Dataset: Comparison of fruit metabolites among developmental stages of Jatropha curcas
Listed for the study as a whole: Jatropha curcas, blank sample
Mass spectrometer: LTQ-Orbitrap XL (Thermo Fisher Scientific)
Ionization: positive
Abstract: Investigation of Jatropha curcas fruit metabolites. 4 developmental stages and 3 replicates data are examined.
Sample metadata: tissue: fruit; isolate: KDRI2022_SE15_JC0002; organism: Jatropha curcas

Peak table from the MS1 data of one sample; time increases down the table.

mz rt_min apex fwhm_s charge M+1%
158.003 0.19 6.1e6 15 - -
143.040 0.22 7.0e5 15 - -
130.008 0.32 9.9e5 13 - -
177.034 0.41 1.1e6 11 - -
102.091 0.51 1.8e6 8 - -
158.003 0.54 5.6e6 11 - -
143.039 0.54 6.9e5 21 - -
158.003 0.63 5.4e6 8 - -
102.091 0.67 1.9e6 23 - -
130.008 0.67 1.1e6 32 - -
130.008 0.89 9.7e5 19 - -
177.034 0.89 8.8e5 10 - -
143.039 0.89 7.3e5 18 - -
102.091 0.92 1.9e6 6 - -
177.034 0.98 1.0e6 39 1 6
158.003 1.18 4.6e6 10 - -
102.091 1.21 1.9e6 13 - -
130.008 1.34 9.3e5 25 - -
102.091 1.37 2.1e6 13 - -
102.091 1.43 1.9e6 10 - -
143.039 1.50 7.2e5 72 - -
102.091 1.53 2.1e6 12 - -
130.008 1.59 9.1e5 35 - -
158.003 1.78 4.3e6 11 - -
102.091 1.82 2.4e6 25 - -
102.091 2.21 2.2e6 8 - -
102.091 2.27 2.5e6 10 - -
121.122 2.44 7.8e5 20 - -
121.122 2.69 9.9e5 12 - -
102.091 2.82 2.7e6 25 - -
177.034 2.95 9.9e5 114 - -
121.122 3.01 1.1e6 9 - -
158.003 3.04 3.5e6 34 - -
102.091 3.20 2.8e6 23 - -
121.122 3.29 1.2e6 8 - -
121.122 3.65 1.5e6 25 - -
158.003 3.69 2.9e6 18 - -
102.091 3.75 2.5e6 8 - -
158.003 3.88 3.0e6 16 - -
121.122 4.01 1.6e6 25 - -
102.091 4.07 3.1e6 23 - -
158.003 4.07 2.6e6 31 - -
121.122 4.11 1.6e6 16 - -
102.091 4.14 2.6e6 10 - -
102.091 4.23 2.7e6 10 - -
121.122 4.33 1.8e6 13 - -
177.034 4.36 7.2e5 9 1 8
102.091 4.40 2.7e6 8 - -
102.091 4.46 3.0e6 17 - -
121.122 4.49 1.7e6 8 1 8
121.122 4.58 1.8e6 17 1 8
110.008 4.61 9.9e5 7 - -
153.033 4.64 9.4e5 5 - -
547.935 4.64 7.0e5 11 3 90
170.066 4.67 3.9e6 5 - -
110.009 4.80 2.9e7 9 1 3
128.019 4.85 5.9e6 12 - -
172.064 4.87 2.1e6 13 1 6
268.948 4.87 9.2e5 22 - -
110.009 4.90 4.1e7 18 1 13
111.010 4.90 6.2e6 21 1 6
156.014 4.90 3.9e6 13 - -
242.000 4.90 3.5e6 21 1 26
169.046 4.90 3.1e6 13 1 5
423.955 4.90 1.6e6 21 1 41
151.035 4.92 7.4e7 9 1 5
110.009 4.92 5.0e7 6 1 11
223.989 4.92 1.7e7 21 1 26
152.036 4.92 9.2e6 21 1 1
128.019 4.92 6.4e6 12 1 3
284.047 4.92 5.8e6 21 1 22
129.020 4.92 8.7e5 15 - -
382.929 4.92 7.1e5 21 - -
197.041 4.92 7.1e5 19 1 12
170.066 4.95 1.7e7 18 1 6
265.016 4.95 1.3e7 21 1 24
129.040 4.95 3.0e6 21 1 4
171.067 4.95 2.1e6 21 - -
200.973 4.95 1.2e6 21 - -
309.975 4.95 1.0e6 22 - -
182.963 4.95 8.1e5 21 1 22
151.035 4.97 6.9e7 10 1 5
110.009 4.97 4.6e7 9 1 12
156.014 4.97 3.6e6 7 1 3
243.020 4.97 1.2e6 21 - -
151.036 5.02 5.2e7 6 - -
170.067 5.02 1.3e7 6 - -
187.082 5.02 8.8e5 29 1 7
153.033 5.05 9.1e6 10 - -
110.009 5.07 1.9e7 8 - -
102.092 5.07 1.1e6 8 - -
147.113 5.21 7.1e6 7 1 7
810.415 5.21 1.7e6 14 2 87
133.097 5.21 9.4e5 9 1 7
121.122 5.24 1.7e6 16 1 7
202.997 5.24 8.4e5 7 - -
102.091 5.27 2.5e6 13 1 5
376.038 5.27 1.8e6 21 1 17
174.886 5.33 3.0e6 9 - -
310.810 5.33 1.2e6 7 - -
212.842 5.36 6.5e6 9 - -
214.840 5.36 1.4e6 9 - -
386.722 5.36 1.3e6 7 - -
348.766 5.36 1.1e6 7 - -
296.804 5.39 2.4e6 7 - -
380.765 5.39 1.6e6 9 - -
470.683 5.39 9.3e5 7 - -
273.136 5.39 8.3e5 18 1 14
554.644 5.39 7.8e5 7 - -
298.802 5.39 6.9e5 5 - -
122.925 5.42 1.3e7 7 - -
124.923 5.42 1.8e6 7 - -
464.727 5.42 9.5e5 9 - -
548.688 5.42 9.0e5 7 - -
710.655 5.53 1.4e6 11 1 18
794.616 5.53 1.0e6 11 1 34
122.925 5.55 2.4e7 8 1 1
290.847 5.55 1.2e7 11 1 3
206.886 5.55 1.1e7 13 1 2
542.732 5.55 3.8e6 11 1 7
458.770 5.55 3.4e6 11 1 6
374.809 5.55 2.6e6 11 1 5
626.693 5.55 1.7e6 11 1 6
878.578 5.55 8.8e5 11 1 31
548.698 5.58 8.6e5 6 - -
632.659 5.58 7.1e5 6 - -
212.852 5.61 3.7e6 7 - -
296.813 5.61 2.4e6 7 - -
380.775 5.61 1.7e6 7 - -
464.736 5.61 1.1e6 7 - -
214.850 5.61 7.6e5 7 - -
174.896 5.63 6.0e6 9 - -
175.119 5.63 1.6e6 9 1 6
348.785 5.63 1.2e6 7 - -
310.829 5.66 2.1e6 7 - -
272.873 5.66 1.8e6 9 - -
408.806 5.66 9.0e5 5 - -
121.122 5.66 8.5e5 5 - -
506.782 5.66 8.4e5 5 - -
544.738 5.66 7.9e5 10 - -
304.150 5.70 1.6e6 9 1 14
170.092 5.70 1.1e6 10 1 9
134.044 5.70 1.0e6 5 - -
370.850 5.70 8.5e5 7 - -
235.181 5.72 4.3e6 14 1 14
266.160 5.72 2.6e6 10 1 13
219.027 5.72 2.5e6 9 1 7
102.091 5.72 1.7e6 15 1 6
378.035 5.72 1.3e6 14 1 16
399.144 5.72 1.1e6 9 1 16
381.079 5.72 7.4e5 10 1 12
121.122 5.75 1.4e6 13 - -
130.050 5.75 8.1e5 5 - -
147.076 5.78 1.4e7 5 - -
164.092 5.78 1.6e6 8 1 6
134.045 5.81 4.3e7 8 1 4
104.107 5.81 7.3e5 5 - -
147.080 5.83 8.1e5 6 - -
147.079 5.83 7.6e5 11 - -
120.066 5.83 7.1e5 5 - -
147.076 5.86 7.2e7 8 1 5
134.045 5.86 4.1e7 11 - -
116.034 5.86 4.3e6 10 1 4
185.032 5.86 2.3e6 8 1 4
293.145 5.86 2.3e6 8 - -
148.080 5.89 4.1e6 6 1 2
104.071 5.89 3.6e6 6 - -
104.107 5.91 2.1e7 8 1 12
130.050 5.91 8.5e6 10 - -
120.066 5.91 6.1e6 6 1 5
134.081 5.91 1.2e6 5 - -
104.071 5.94 3.2e7 5 1 0
148.060 5.94 3.9e6 5 - -
105.074 5.94 1.3e6 5 1 9
252.108 5.94 8.7e5 8 1 9
184.073 5.94 7.2e5 11 1 4
104.071 5.96 4.8e7 11 1 0
105.110 5.96 3.6e6 10 1 2
132.066 5.96 1.1e6 11 1 3
145.050 5.96 1.1e6 5 - -
446.187 5.96 9.1e5 6 1 16
104.107 5.99 6.0e7 8 1 4
104.071 5.99 3.7e7 8 1 0
105.074 5.99 2.0e6 6 1 6
163.060 5.99 1.5e6 5 - -
148.060 6.02 1.0e7 8 1 5
134.081 6.02 6.5e6 8 - -
127.039 6.02 9.7e5 5 - -
104.107 6.04 4.2e7 7 - -
148.061 6.07 7.4e6 7 1 7
343.123 6.07 3.3e6 10 1 12
223.118 6.07 1.4e6 16 1 9
261.037 6.07 7.5e5 16 - -
163.060 6.10 5.8e6 10 1 6
258.110 6.10 1.4e6 10 1 9
104.107 6.12 1.4e7 11 - -
417.160 6.12 3.1e6 10 1 15
255.107 6.12 2.1e6 10 1 9
455.116 6.12 1.0e6 11 1 15
434.187 6.12 8.9e5 11 1 13
